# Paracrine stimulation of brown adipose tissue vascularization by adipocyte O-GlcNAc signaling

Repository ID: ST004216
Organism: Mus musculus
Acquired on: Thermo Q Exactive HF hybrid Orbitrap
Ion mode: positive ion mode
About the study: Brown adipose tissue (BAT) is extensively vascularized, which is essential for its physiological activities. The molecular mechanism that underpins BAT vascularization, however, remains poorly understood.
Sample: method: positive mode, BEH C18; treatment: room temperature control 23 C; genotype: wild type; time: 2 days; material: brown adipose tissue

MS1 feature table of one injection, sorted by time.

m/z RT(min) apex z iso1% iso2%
523.641 9.34 3.3e5 - - -
539.314 9.35 4.6e6 2 63 -
287.135 9.35 4.4e6 - - -
271.658 9.35 4.1e6 2 36 -
289.631 9.35 2.1e6 2 22 -
297.242 9.35 1.9e6 1 19 -
530.291 9.35 1.8e6 2 60 -
546.803 9.35 1.5e6 - - -
278.610 9.35 1.4e6 2 20 -
319.224 9.35 1.2e6 - - -
531.325 9.35 1.1e6 2 84 -
279.232 9.35 9.6e5 1 21 -
278.111 9.35 8.3e5 - - -
314.269 9.35 7.2e5 - - -
272.657 9.35 7.1e5 - - -
280.663 9.35 6.7e5 2 31 -
262.635 9.35 6.2e5 2 46 -
302.942 9.35 4.1e5 - - -
1003.580 9.35 3.7e5 - - -
521.267 9.35 3.6e5 - - -
526.349 9.35 3.4e5 - - -
997.626 9.36 3.1e6 1 50 -
237.221 9.36 1.5e6 1 18 -
261.221 9.36 9.5e5 1 24 -
406.267 9.36 7.8e5 2 40 -
979.579 9.36 7.1e5 - - -
509.268 9.36 6.4e5 2 63 -
219.211 9.36 6.3e5 - - -
558.296 9.36 6.0e5 - - -
255.245 9.36 5.0e5 - - -
337.274 9.36 4.2e5 - - -
468.390 9.36 4.1e5 - - -
281.643 9.36 4.1e5 - - -
512.417 9.36 3.5e5 - - -
517.253 9.36 3.2e5 - - -
473.346 9.36 3.0e5 - - -
518.291 9.37 2.7e6 2 70 -
526.277 9.37 1.6e6 2 47 -
612.330 9.37 1.6e6 1 33 -
497.267 9.37 1.5e6 - - -
267.610 9.37 1.5e6 2 19 -
955.579 9.37 1.2e6 - - -
119.572 9.37 9.6e5 - - -
525.779 9.37 7.4e5 - - -
510.302 9.37 7.4e5 - - -
119.573 9.37 6.5e5 - - -
506.325 9.37 6.2e5 - - -
307.263 9.37 5.5e5 - - -
268.608 9.37 4.4e5 - - -
380.337 9.37 4.2e5 - - -
385.244 9.37 4.2e5 - - -
424.363 9.37 4.0e5 - - -
460.283 9.37 3.7e5 - - -
429.319 9.37 3.4e5 - - -
556.442 9.37 3.3e5 - - -
385.293 9.37 3.0e5 - - -
266.610 9.37 4.9e6 2 23 -
266.111 9.37 2.4e6 2 17 -
250.635 9.37 1.9e6 2 30 -
266.248 9.37 5.7e5 - - -
300.230 9.38 3.9e6 1 19 -
303.253 9.38 3.5e6 - - -
352.246 9.38 2.2e6 1 17 -
321.243 9.38 1.6e6 1 22 -
285.242 9.38 1.3e6 - - -
375.251 9.38 1.0e6 - - -
336.326 9.38 9.0e5 - - -
320.279 9.38 8.4e5 - - -
588.330 9.38 7.6e5 - - -
353.269 9.38 5.9e5 - - -
313.274 9.38 4.2e5 - - -
370.295 9.38 3.8e5 - - -
335.256 9.38 3.5e5 - - -
546.357 9.39 3.0e6 1 30 -
242.248 9.39 1.5e6 - - -
255.232 9.39 9.2e5 - - -
292.655 9.39 7.0e5 - - -
507.489 9.39 6.8e5 1 39 -
492.309 9.39 6.1e5 - - -
352.321 9.39 5.8e5 - - -
338.200 9.39 5.3e5 - - -
299.306 9.39 5.0e5 - - -
129.980 9.39 4.6e5 - - -
149.972 9.39 3.9e5 - - -
436.283 9.39 3.9e5 - - -
144.981 9.39 3.8e5 - - -
531.489 9.39 3.3e5 - - -
120.980 9.39 2.9e5 - - -
508.341 9.40 2.3e6 1 26 -
159.969 9.40 9.0e5 - - -
530.323 9.40 3.9e5 - - -
273.647 9.40 3.4e5 - - -
354.173 9.40 3.4e5 - - -
275.633 9.41 2.0e6 2 25 -
296.146 9.41 1.6e6 2 30 -
275.135 9.41 1.1e6 - - -
304.655 9.41 1.1e6 2 50 -
184.074 9.41 9.8e5 - - -
564.330 9.41 8.0e5 - - -
275.671 9.41 7.0e5 - - -
